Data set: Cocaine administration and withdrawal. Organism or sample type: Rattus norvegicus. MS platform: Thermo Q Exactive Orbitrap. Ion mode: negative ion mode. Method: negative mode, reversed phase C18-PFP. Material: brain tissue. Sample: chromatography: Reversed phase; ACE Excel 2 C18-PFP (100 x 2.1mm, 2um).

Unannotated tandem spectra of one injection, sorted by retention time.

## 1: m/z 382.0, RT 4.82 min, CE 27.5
#m/z|相対強度
337.1|0.04
347.9|0.04
349.1|0.42
349.9|1.00

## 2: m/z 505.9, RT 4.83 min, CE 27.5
#m/z|相対強度
325.4|0.08
343.3|0.31
344.4|0.04
391.5|0.05
399.0|0.06
400.4|0.12
401.1|0.57
422.3|0.08
431.5|0.06
443.2|0.04
444.3|1.00
461.3|0.17
462.2|0.16
470.1|0.04
473.3|0.07
487.2|0.79
488.4|0.22

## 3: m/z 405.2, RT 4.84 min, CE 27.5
#m/z|相対強度
225.1|0.28
285.1|0.04
286.1|0.05
288.2|0.48
306.3|0.07
332.2|0.25
345.3|0.05
360.1|0.09
362.2|1.00
374.3|0.09
386.3|0.07
387.2|0.14
388.2|0.07

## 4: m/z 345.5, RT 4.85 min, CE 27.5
#m/z|相対強度
280.4|0.52
281.4|1.00
282.4|0.57
283.5|0.08
324.4|0.16
325.4|0.32
326.4|0.22

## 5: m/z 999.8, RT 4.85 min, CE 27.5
#m/z|相対強度
980.6|0.24
985.4|1.00

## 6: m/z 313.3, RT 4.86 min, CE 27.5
#m/z|相対強度
251.2|1.00
252.2|0.15
295.2|0.52
296.3|0.08

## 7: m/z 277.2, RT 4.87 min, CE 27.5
#m/z|相対強度
205.1|0.44
206.1|0.05
221.1|0.06
233.1|1.00
234.2|0.12

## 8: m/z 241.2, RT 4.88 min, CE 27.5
#m/z|相対強度
110.9|0.19
113.0|0.06
127.0|0.33
128.9|0.10
169.2|0.04
184.1|0.05
195.2|0.07
197.1|1.00
198.2|0.16
222.1|0.08
223.1|0.62
224.1|0.14
224.9|0.06
241.2|0.12

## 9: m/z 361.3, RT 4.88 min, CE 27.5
#m/z|相対強度
299.2|1.00
300.2|0.19
317.3|0.22
318.4|0.05
343.2|0.41
344.3|0.10

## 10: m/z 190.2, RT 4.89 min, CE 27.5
#m/z|相対強度
189.2|0.07
190.2|1.00

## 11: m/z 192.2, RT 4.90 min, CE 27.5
#m/z|相対強度
191.2|1.00
192.2|0.25

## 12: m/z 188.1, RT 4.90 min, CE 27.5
#m/z|相対強度
59.1|0.01
112.8|0.01
125.0|0.01
126.1|0.01
143.1|0.01
160.9|0.01
168.3|0.02
169.3|0.02
188.4|1.00

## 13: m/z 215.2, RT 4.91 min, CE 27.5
#m/z|相対強度
169.1|0.36
179.2|0.06
195.1|0.05
197.1|1.00
198.2|0.08

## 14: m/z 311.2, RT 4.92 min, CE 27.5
#m/z|相対強度
171.1|0.06
293.2|1.00
294.2|0.12

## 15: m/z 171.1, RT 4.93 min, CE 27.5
#m/z|相対強度
127.1|0.01
153.1|0.01
171.1|1.00

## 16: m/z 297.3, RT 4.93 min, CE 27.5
#m/z|相対強度
151.0|1.00
152.0|0.05
225.0|0.45
241.0|0.04

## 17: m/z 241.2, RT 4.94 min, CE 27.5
#m/z|相対強度
96.9|0.05
113.0|0.48
127.1|1.00
128.0|0.05
129.0|0.09
183.9|0.08
197.1|0.08
223.1|0.61
224.2|0.09

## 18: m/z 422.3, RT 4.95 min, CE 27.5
#m/z|相対強度
123.9|0.35
150.9|0.04
203.0|0.14
232.0|0.18
256.0|0.30
314.2|0.05
316.1|1.00
317.2|0.12
377.3|0.04
392.1|0.04

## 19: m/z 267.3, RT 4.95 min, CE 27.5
#m/z|相対強度
85.1|0.08
157.0|0.36
167.1|0.12
169.2|0.07
179.1|1.00
180.0|0.13
181.1|0.25
195.1|0.06
205.1|0.05
223.1|0.65
224.1|0.14
248.6|0.10
249.2|0.63
250.2|0.10

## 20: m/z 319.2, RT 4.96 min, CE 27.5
#m/z|相対強度
257.2|0.11
275.2|0.15
276.3|0.04
301.2|1.00
302.3|0.23

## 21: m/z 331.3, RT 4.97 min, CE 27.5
#m/z|相対強度
313.3|1.00
314.3|0.24
331.3|0.05

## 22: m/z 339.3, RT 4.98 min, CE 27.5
#m/z|相対強度
171.1|0.06
183.0|0.09
221.2|0.05
237.1|0.06
265.1|1.00
266.1|0.08
277.2|0.42
278.3|0.10
283.2|0.06
320.1|0.05
321.3|0.19
322.2|0.05
339.1|0.04

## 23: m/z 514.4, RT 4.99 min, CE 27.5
#m/z|相対強度
335.3|0.01
351.2|0.01
353.3|0.06
354.3|0.02
368.4|0.01
369.4|0.01
370.4|0.01
371.4|0.02
372.4|0.01
389.3|0.01
400.2|0.01
402.5|0.01
406.2|0.01
412.4|0.02
413.4|0.01
414.5|0.01
415.3|0.01
430.3|0.02
432.4|0.02
450.5|0.01
469.4|0.01
470.5|0.02
495.2|0.01
496.3|0.06
497.4|0.03
512.2|0.01
514.4|1.00

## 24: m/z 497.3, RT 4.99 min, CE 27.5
#m/z|相対強度
171.9|0.26
173.0|0.13
417.3|1.00
418.3|0.21
479.3|0.06

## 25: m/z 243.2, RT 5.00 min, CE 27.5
#m/z|相対強度
97.1|0.05
99.1|0.07
127.1|0.15
197.1|1.00
198.2|0.15
207.1|0.16
223.2|0.18
224.2|0.23
225.2|0.23
243.2|0.06

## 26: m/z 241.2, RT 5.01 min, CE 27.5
#m/z|相対強度
82.9|0.12
139.0|0.06
157.0|0.25
197.2|0.15
223.1|1.00
224.1|0.11

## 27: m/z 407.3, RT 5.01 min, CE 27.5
#m/z|相対強度
251.1|0.07
289.2|0.13
325.2|0.08
327.2|0.14
343.3|0.79
344.5|0.26
345.3|1.00
346.3|0.24
353.3|0.16
354.4|0.05
371.4|0.11
389.2|0.07

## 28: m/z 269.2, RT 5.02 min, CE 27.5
#m/z|相対強度
169.0|0.32
171.1|0.07
195.2|0.04
197.0|0.08
223.2|0.17
224.3|0.05
249.2|0.07
251.1|1.00
252.2|0.14

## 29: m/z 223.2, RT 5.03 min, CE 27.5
#m/z|相対強度
96.0|0.17
124.1|0.07
141.1|1.00
195.1|0.07
205.2|0.07
223.0|0.04

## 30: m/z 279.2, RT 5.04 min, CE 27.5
#m/z|相対強度
233.1|0.87
234.2|0.10
261.0|1.00
262.0|0.09

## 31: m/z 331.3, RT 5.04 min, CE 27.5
#m/z|相対強度
313.3|1.00
314.3|0.21
331.2|0.05

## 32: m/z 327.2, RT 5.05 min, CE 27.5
#m/z|相対強度
251.3|0.08
265.2|0.27
295.2|1.00
296.3|0.16
297.3|0.08
309.1|0.20

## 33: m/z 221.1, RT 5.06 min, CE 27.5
#m/z|相対強度
123.0|0.05
177.1|1.00
203.1|0.10

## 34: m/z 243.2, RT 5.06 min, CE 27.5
#m/z|相対強度
141.0|0.15
197.1|1.00
198.2|0.09
207.1|0.09
223.1|0.07
225.2|0.14

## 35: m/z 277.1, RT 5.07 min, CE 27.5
#m/z|相対強度
205.2|0.45
233.1|1.00

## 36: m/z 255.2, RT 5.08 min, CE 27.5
#m/z|相対強度
113.0|0.23
141.0|1.00
211.1|0.07
237.1|0.35

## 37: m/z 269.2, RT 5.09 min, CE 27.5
#m/z|相対強度
127.1|0.12
139.1|0.38
141.1|0.34
155.2|0.14
157.2|0.18
223.2|0.11
225.2|1.00
226.2|0.12
250.3|0.08
251.3|0.95
252.3|0.17
269.2|0.05

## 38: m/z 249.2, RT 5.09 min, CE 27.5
#m/z|相対強度
205.2|1.00
206.1|0.06

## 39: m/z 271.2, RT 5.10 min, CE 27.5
#m/z|相対強度
143.0|0.09
144.1|0.08
155.0|0.04
225.2|0.75
226.2|0.26
252.3|0.20
253.1|1.00
254.3|0.13

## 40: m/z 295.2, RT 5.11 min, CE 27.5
#m/z|相対強度
183.2|0.09
185.1|0.69
251.2|0.05
277.2|1.00
278.2|0.12

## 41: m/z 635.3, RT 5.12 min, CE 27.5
#m/z|相対強度
306.9|0.11
381.0|0.07
407.3|1.00
408.3|0.16
463.3|0.07
481.3|0.25
482.3|0.04
543.3|0.18

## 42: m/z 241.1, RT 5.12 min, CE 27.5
#m/z|相対強度
141.0|1.00

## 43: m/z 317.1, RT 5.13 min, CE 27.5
#m/z|相対強度
273.2|1.00

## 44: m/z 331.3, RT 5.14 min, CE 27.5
#m/z|相対強度
313.3|1.00
314.3|0.15

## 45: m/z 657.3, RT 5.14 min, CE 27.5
#m/z|相対強度
245.0|0.28
253.2|0.13
329.0|0.44
403.1|0.07
481.3|1.00
482.4|0.22
565.3|0.46
566.3|0.11

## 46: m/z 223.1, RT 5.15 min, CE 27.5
#m/z|相対強度
179.2|0.04
205.1|1.00
223.1|0.22

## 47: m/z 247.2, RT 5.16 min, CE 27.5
#m/z|相対強度
149.1|0.09
203.1|1.00

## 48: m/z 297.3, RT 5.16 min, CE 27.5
#m/z|相対強度
169.1|0.16
179.2|0.07
185.1|0.09
197.1|0.38
237.2|0.04
251.3|0.12
279.1|1.00
280.3|0.11

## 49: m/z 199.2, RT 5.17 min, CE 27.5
#m/z|相対強度
199.2|1.00

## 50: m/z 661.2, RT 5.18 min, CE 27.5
#m/z|相対強度
245.0|0.06
307.0|0.05
433.2|1.00
434.3|0.18
489.3|0.10
507.3|0.23
508.3|0.05
569.2|0.13

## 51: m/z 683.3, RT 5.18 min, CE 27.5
#m/z|相対強度
245.1|0.31
279.2|0.13
329.1|0.43
403.1|0.07
507.3|1.00
508.3|0.22
591.2|0.51
592.3|0.14
